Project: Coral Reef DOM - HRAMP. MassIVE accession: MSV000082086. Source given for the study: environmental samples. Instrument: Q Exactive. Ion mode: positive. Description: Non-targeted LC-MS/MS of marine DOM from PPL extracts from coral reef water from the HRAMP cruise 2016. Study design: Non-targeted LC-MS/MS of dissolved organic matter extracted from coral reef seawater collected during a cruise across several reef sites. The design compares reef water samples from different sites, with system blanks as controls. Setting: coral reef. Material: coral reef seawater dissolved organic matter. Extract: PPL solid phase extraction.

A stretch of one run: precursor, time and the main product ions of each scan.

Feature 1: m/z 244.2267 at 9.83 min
#mz  RelativeIntensity
81.0703  8
83.0856  7
85.1013  17
90.9767  9
95.0854  28
107.9667  24
109.1010  26
183.1742  10
183.9496  4
226.1801  8
226.2169  24
227.2004  83
244.2273  100

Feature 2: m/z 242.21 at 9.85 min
#mz  RelativeIntensity
81.0699  58
83.0857  45
85.1011  14
95.0856  97
97.1012  73
109.1013  73
111.1164  13
123.1167  33
133.1008  27
147.1166  20
151.1115  12
189.1636  100
207.1748  53
242.2128  40

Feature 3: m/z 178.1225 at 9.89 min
#mz  RelativeIntensity
91.0542  11
119.0491  42
178.1225  100

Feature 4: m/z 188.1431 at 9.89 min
#mz  RelativeIntensity
106.0651  2
117.0574  1
118.0649  2
132.0807  20
144.0808  2
145.0886  2
146.0964  18
158.0963  3
159.1045  2
160.1122  1
173.0837  1
173.1198  2
188.1433  100

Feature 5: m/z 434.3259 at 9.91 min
#mz  RelativeIntensity
112.1120  100
164.1435  5
398.3062  13
416.3159  45
434.3271  92

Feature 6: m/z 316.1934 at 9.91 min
#mz  RelativeIntensity
95.0855  6
102.0912  6
127.0575  9
135.1171  9
157.1044  6
169.1046  99
186.1310  25
215.1102  100
232.1366  54
270.1877  12
316.1941  8

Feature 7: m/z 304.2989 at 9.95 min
#mz  RelativeIntensity
91.0542  42
212.2372  25
304.2991  100

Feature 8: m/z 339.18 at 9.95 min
#mz  RelativeIntensity
81.0699  3
91.0546  2
95.0856  2
107.0856  3
149.0963  2
339.1781  100

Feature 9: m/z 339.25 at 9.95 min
#mz  RelativeIntensity
86.9998  3
91.0539  6
95.0854  4
109.1012  3
238.1998  3
250.2805  3
339.2482  100

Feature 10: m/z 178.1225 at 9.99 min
#mz  RelativeIntensity
91.0542  12
119.0491  43
178.1225  100

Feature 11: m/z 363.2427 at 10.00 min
#mz  RelativeIntensity
160.1121  27
188.1069  30
307.1797  100
363.2438  49

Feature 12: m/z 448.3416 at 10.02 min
#mz  RelativeIntensity
107.0853  4
112.1121  98
312.1298  5
412.3217  13
430.3312  49
448.3421  100

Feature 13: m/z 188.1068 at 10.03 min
#mz  RelativeIntensity
118.0651  11
145.0885  9
160.1121  100
188.1065  12

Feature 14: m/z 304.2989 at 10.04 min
#mz  RelativeIntensity
91.0543  44
212.2372  24
304.2992  100

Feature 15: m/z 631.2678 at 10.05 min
#mz  RelativeIntensity
142.9386  7
311.1257  29
343.1314  100
631.2676  25

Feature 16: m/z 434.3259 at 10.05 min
#mz  RelativeIntensity
112.1120  100
398.3053  6
416.3159  27
434.3264  72

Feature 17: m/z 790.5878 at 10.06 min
#mz  RelativeIntensity
99.0803  6
101.0961  5
115.0751  14
117.0909  100
175.1329  41
233.1746  13
447.3493  10

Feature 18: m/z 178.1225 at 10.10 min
#mz  RelativeIntensity
91.0542  11
119.0491  40
178.1225  100

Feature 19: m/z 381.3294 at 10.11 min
#mz  RelativeIntensity
109.1015  1
129.0478  15
131.0271  3
145.0427  15
347.2883  2
351.1476  6
363.3187  7
365.2990  3
381.3296  100

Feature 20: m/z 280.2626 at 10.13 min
#mz  RelativeIntensity
81.0700  90
83.0857  57
95.0855  100
97.1012  40
109.1012  75
119.0854  28
121.1010  29
123.1168  35
133.1012  39
135.1167  22
147.1168  27
245.2261  67
263.2366  73
280.2627  54

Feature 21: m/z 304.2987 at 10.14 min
#mz  RelativeIntensity
91.0542  38
212.2371  23
304.2991  100

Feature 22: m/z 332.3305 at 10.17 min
#mz  RelativeIntensity
91.0542  9
119.0855  100
149.0597  11
212.2373  19
332.3316  72

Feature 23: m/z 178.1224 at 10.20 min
#mz  RelativeIntensity
91.0542  11
119.0491  41
178.1225  100

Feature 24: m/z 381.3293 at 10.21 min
#mz  RelativeIntensity
113.0169  1
129.0478  15
131.0271  2
145.0428  16
147.0225  1
347.2892  3
363.3187  8
365.2987  4
381.3296  100

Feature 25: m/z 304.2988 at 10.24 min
#mz  RelativeIntensity
91.0542  43
212.2373  26
304.2991  100

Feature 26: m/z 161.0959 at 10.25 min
#mz  RelativeIntensity
105.0698  10
119.0856  8
133.0647  81
133.1013  4
161.0960  100

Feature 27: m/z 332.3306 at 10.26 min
#mz  RelativeIntensity
91.0543  28
119.0855  87
149.0598  7
212.2372  12
240.2684  13
291.1924  4
332.3310  100

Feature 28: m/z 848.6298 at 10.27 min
#mz  RelativeIntensity
99.0806  5
115.0752  16
117.0909  100
175.1328  34
233.1747  12
447.3459  5

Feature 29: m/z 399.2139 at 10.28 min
#mz  RelativeIntensity
129.0545  3
199.0730  8
296.2938  24
299.1624  5
311.1981  14
339.1933  20
357.1479  7
358.1506  68
399.2135  100

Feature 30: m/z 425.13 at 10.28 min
#mz  RelativeIntensity
297.1669  9
322.3104  64
343.1330  7
357.1473  100

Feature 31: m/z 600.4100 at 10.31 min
#mz  RelativeIntensity
81.0701  22
95.0855  31
109.1013  25
116.0707  16
123.1169  14
179.1792  14
217.1949  22
235.2059  34
304.2625  24
322.2743  11
330.1906  90
464.3379  14
564.3895  100
582.4006  74

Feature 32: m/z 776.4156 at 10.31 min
#mz  RelativeIntensity
412.2437  5
430.2495  6
562.2963  100
676.3658  44
776.4099  28

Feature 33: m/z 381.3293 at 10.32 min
#mz  RelativeIntensity
113.0165  1
129.0478  13
131.0271  3
145.0428  15
347.2876  3
363.3190  7
365.2987  3
381.3297  100

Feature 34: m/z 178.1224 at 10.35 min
#mz  RelativeIntensity
91.0542  12
119.0492  40
178.1225  100

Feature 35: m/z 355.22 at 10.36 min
#mz  RelativeIntensity
83.0856  22
98.9841  34
101.0961  31
124.9999  13
143.0103  16
199.0729  100
255.1355  28
299.1621  16

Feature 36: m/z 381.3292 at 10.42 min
#mz  RelativeIntensity
95.0157  1
113.0165  1
129.0478  16
131.0270  2
145.0428  16
147.0221  1
345.2738  1
347.2874  2
363.3188  7
365.2985  3
381.3298  100

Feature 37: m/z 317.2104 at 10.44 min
#mz  RelativeIntensity
83.0856  5
95.0858  7
107.0855  5
109.1009  5
119.0853  13
121.1010  4
123.1168  5
135.1164  6
147.1171  4
215.1428  4
231.1378  15
257.1544  4
299.1994  16
317.2092  100

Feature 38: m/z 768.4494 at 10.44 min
#mz  RelativeIntensity
311.2190  4
390.2622  3
408.2719  28
433.8334  3
522.3397  16
540.3138  15
625.0820  3
654.3832  57
768.4497  100

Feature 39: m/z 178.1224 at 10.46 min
#mz  RelativeIntensity
91.0541  12
119.0491  40
178.1224  100

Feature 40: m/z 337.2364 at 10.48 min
#mz  RelativeIntensity
81.0699  8
93.0698  17
95.0856  14
97.0648  7
107.0855  10
109.1012  8
121.0646  18
123.0804  6
135.0804  7
163.1117  19
195.1380  14
249.1484  8
305.2103  100
337.2338  10

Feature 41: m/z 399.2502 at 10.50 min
#mz  RelativeIntensity
83.0856  17
98.9841  11
101.0961  21
143.0104  9
199.0728  65
299.1612  29
357.1465  10
358.1503  100
399.2540  7

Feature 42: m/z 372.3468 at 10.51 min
#mz  RelativeIntensity
81.0701  59
83.0856  83
95.0855  65
97.1012  100
109.1011  45
111.1168  62
121.1012  26
123.1167  28
125.1323  28
230.1176  26
283.2626  34
319.2985  57
354.3369  40
355.3198  29

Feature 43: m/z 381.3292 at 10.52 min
#mz  RelativeIntensity
113.0165  1
129.0478  15
131.0271  2
145.0428  16
147.0219  1
345.2716  1
347.2879  2
363.3190  7
365.2982  3
381.3296  100

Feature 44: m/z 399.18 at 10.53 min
#mz  RelativeIntensity
83.0857  10
98.9842  6
101.0961  15
143.0103  7
199.0729  40
299.1609  17
357.1470  13
358.1505  100

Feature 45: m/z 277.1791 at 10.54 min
#mz  RelativeIntensity
97.0649  4
119.0856  3
133.1014  3
135.0805  4
147.0802  5
161.0962  36
161.1325  3
179.1063  7
203.1430  72
217.1591  15
221.1174  31
235.1689  4
245.1530  5
277.1795  100

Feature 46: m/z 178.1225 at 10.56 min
#mz  RelativeIntensity
91.0542  13
119.0492  44
178.1225  100

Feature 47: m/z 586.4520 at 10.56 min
#mz  RelativeIntensity
85.1013  17
87.0441  6
89.0598  100
117.0909  7
133.0859  54
177.1123  18
221.1384  4
243.2313  5
287.2570  4
415.2536  6
447.3464  4
550.3756  4
569.4293  7

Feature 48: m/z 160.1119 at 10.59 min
#mz  RelativeIntensity
118.0650  13
130.0649  2
131.0729  3
132.0807  2
144.0807  4
145.0886  23
160.1121  100

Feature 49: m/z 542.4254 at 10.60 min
#mz  RelativeIntensity
85.1012  19
87.0441  5
89.0597  100
133.0859  62
177.1121  23
243.2315  7
371.2267  10
525.3992  13

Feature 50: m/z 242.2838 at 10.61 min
#mz  RelativeIntensity
85.1013  12
181.1173  23
242.2842  100

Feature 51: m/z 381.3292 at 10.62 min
#mz  RelativeIntensity
95.0156  1
113.0162  1
129.0477  14
131.0271  2
145.0427  16
345.2729  1
347.2880  2
363.3186  7
365.2981  4
381.3295  100

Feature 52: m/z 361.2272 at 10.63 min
#mz  RelativeIntensity
160.1121  65
188.1069  100
346.2003  9
361.2277  58

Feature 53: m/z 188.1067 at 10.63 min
#mz  RelativeIntensity
118.0651  10
145.0886  8
160.1121  100
188.1061  11

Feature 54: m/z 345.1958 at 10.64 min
#mz  RelativeIntensity
81.0699  4
82.9446  3
95.0158  3
275.7935  3
315.1487  10
327.7015  3
330.1723  3
345.1969  100

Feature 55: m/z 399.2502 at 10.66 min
#mz  RelativeIntensity
83.0856  6
101.0961  7
199.0729  18
299.1610  7
357.1468  12
358.1506  100

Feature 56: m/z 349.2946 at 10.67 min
#mz  RelativeIntensity
85.1013  15
89.0597  100
107.0703  5
133.0860  50
151.0969  6
177.1128  5
195.1226  37
215.1432  5
247.1714  4
331.2275  6

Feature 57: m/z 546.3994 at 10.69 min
#mz  RelativeIntensity
85.1014  23
89.0598  100
121.0648  30
133.0860  71
147.0806  9
165.0909  24
177.1124  23
209.1175  15
247.2062  21
291.2312  40
335.2562  13
357.1461  4
403.2325  23
529.3718  31

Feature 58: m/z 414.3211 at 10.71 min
#mz  RelativeIntensity
85.1013  22
89.0598  48
93.0698  6
121.0648  59
133.0859  24
165.0911  41
177.1120  6
183.1017  5
209.1175  10
247.2058  5
271.1537  100
291.2317  6
346.2419  7
397.2953  9

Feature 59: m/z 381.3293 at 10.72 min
#mz  RelativeIntensity
95.0157  1
113.0164  1
129.0478  15
131.0269  2
145.0427  16
147.0218  1
347.2878  2
363.3187  7
365.2977  3
381.3297  100

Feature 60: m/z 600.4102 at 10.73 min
#mz  RelativeIntensity
81.0701  23
89.0597  25
95.0857  30
109.1011  24
116.0704  20
123.1169  24
133.0858  14
217.1958  20
235.2054  33
304.2622  25
330.1902  99
464.3361  14
564.3894  100
582.3997  80

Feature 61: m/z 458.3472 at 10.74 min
#mz  RelativeIntensity
85.1014  27
89.0598  80
121.0647  70
133.0859  69
149.0963  9
165.0909  54
177.1124  10
185.8888  9
209.1174  9
227.1272  9
291.2315  21
315.1797  100
357.1459  39
441.3203  32

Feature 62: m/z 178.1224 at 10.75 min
#mz  RelativeIntensity
91.0542  11
119.0491  44
178.1224  100

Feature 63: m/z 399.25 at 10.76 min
#mz  RelativeIntensity
83.0856  12
98.9841  6
101.0961  15
143.0102  8
199.0729  41
299.1609  18
357.1470  10
358.1504  100

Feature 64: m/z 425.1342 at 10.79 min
#mz  RelativeIntensity
281.1355  14
357.1470  100
365.1934  54

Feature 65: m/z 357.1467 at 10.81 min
#mz  RelativeIntensity
162.9978  2
316.1936  6
327.1487  54
339.2272  9
342.1729  22
357.1467  100

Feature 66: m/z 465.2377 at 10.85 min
#mz  RelativeIntensity
313.1668  7
314.1040  6
326.1409  7
341.1652  22
343.1443  13
343.1815  6
354.1367  20
358.1674  5
361.1542  6
369.1596  100
373.1911  94
401.1858  85
433.2115  95
465.2365  18

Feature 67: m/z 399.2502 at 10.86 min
#mz  RelativeIntensity
83.0856  27
98.9840  15
101.0961  37
143.0104  14
199.0727  100
287.1246  8
299.1606  38
315.1561  8
358.1504  43

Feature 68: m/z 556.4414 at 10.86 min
#mz  RelativeIntensity
80.9481  5
85.1013  16
87.0441  17
89.0598  100
117.0908  6
133.0859  55
177.1120  23
216.9230  6
221.1385  5
226.9514  5
257.2474  7
301.2729  5
371.2279  9
539.4139  13

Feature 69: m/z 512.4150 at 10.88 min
#mz  RelativeIntensity
85.1013  20
89.0597  100
97.1014  5
117.0906  5
133.0859  61
177.1121  19
257.2471  6
301.2730  6
327.2003  14
447.3475  5
495.3895  19

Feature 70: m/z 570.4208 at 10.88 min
#mz  RelativeIntensity
85.1013  22
87.0441  7
89.0597  100
99.1168  4
117.0909  5
133.0859  69
177.1121  22
205.1071  5
221.1387  5
371.2276  16
447.3466  6
525.3979  4
553.4327  7
570.4185  10

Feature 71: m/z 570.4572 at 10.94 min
#mz  RelativeIntensity
85.1013  20
87.0441  6
89.0597  100
117.0906  5
133.0858  72
177.1120  28
221.1382  5
371.2277  21
447.3468  5
553.4293  14

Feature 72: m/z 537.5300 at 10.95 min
#mz  RelativeIntensity
281.2946  28
282.2787  100
299.3050  22
537.5355  9

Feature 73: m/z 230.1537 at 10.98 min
#mz  RelativeIntensity
160.1121  22
202.1589  100
230.1547  14

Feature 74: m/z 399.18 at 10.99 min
#mz  RelativeIntensity
83.0857  10
98.9841  6
101.0962  16
124.9993  3
142.9385  16
143.0100  5
199.0729  42
299.1608  16
319.2213  3
358.1505  5
399.1783  100

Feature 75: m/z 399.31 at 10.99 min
#mz  RelativeIntensity
83.0856  11
98.9841  5
101.0960  14
124.9998  2
142.9385  12
143.0105  6
199.0728  34
299.1608  16
319.2225  2
358.1523  4
399.3098  100

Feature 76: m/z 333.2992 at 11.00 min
#mz  RelativeIntensity
85.1012  29
89.0597  100
107.0700  5
133.0859  15
151.0965  63

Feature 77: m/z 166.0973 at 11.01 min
#mz  RelativeIntensity
84.0445  7
124.0869  100
125.0709  10
149.0710  11
166.0975  48

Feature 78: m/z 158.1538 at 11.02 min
#mz  RelativeIntensity
99.0804  2
102.0913  32
158.1539  100

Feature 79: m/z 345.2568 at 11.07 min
#mz  RelativeIntensity
100.0755  13
156.1382  100

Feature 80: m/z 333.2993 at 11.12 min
#mz  RelativeIntensity
85.1013  59
89.0597  100
107.0705  5
117.0908  8
133.0855  11
151.0965  50

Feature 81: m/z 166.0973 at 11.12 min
#mz  RelativeIntensity
84.0445  7
124.0869  100
125.0710  10
149.0710  17
166.0975  49

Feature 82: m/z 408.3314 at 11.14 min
#mz  RelativeIntensity
85.1012  18
89.0598  100
107.0703  6
133.0859  46
151.0962  7
177.1123  10
195.1226  67
223.1173  6
257.2464  4
363.3107  46

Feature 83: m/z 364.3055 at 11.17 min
#mz  RelativeIntensity
85.1012  26
89.0597  100
107.0700  6
133.0859  33
151.0965  97
161.0808  9
179.0913  24
319.2839  32
347.2793  8

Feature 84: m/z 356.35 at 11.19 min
#mz  RelativeIntensity
81.0700  14
83.0857  31
85.1012  10
95.0855  18
97.1012  30
109.1012  13
111.1167  15
114.0915  13
121.1010  12
135.1163  14
149.1327  12
303.3034  21
321.3147  30
338.3414  100

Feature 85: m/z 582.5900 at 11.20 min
#mz  RelativeIntensity
281.2945  39
282.2786  100
299.3048  32
537.5349  33

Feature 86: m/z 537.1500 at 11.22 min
#mz  RelativeIntensity
281.2945  30
282.2786  100
299.3050  24

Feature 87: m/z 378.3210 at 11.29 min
#mz  RelativeIntensity
85.1014  35
89.0598  63
133.0858  17
151.0965  100
156.1384  16
157.1416  5
161.0810  13
179.0915  50
333.2994  11
361.2925  4

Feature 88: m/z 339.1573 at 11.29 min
#mz  RelativeIntensity
142.9385  80
339.1573  100

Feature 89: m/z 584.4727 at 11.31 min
#mz  RelativeIntensity
85.1012  16
87.0440  5
89.0598  100
117.0910  5
133.0859  65
177.1123  23
283.2822  5
285.2783  5
371.2262  8
539.5400  4
567.4463  12

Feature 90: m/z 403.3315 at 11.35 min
#mz  RelativeIntensity
105.0336  10
147.0916  12
148.0757  100
165.1023  28
281.2946  28
282.2789  8
403.3293  11

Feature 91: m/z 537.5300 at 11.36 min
#mz  RelativeIntensity
281.2946  30
282.2786  100
299.3049  23
537.5355  8
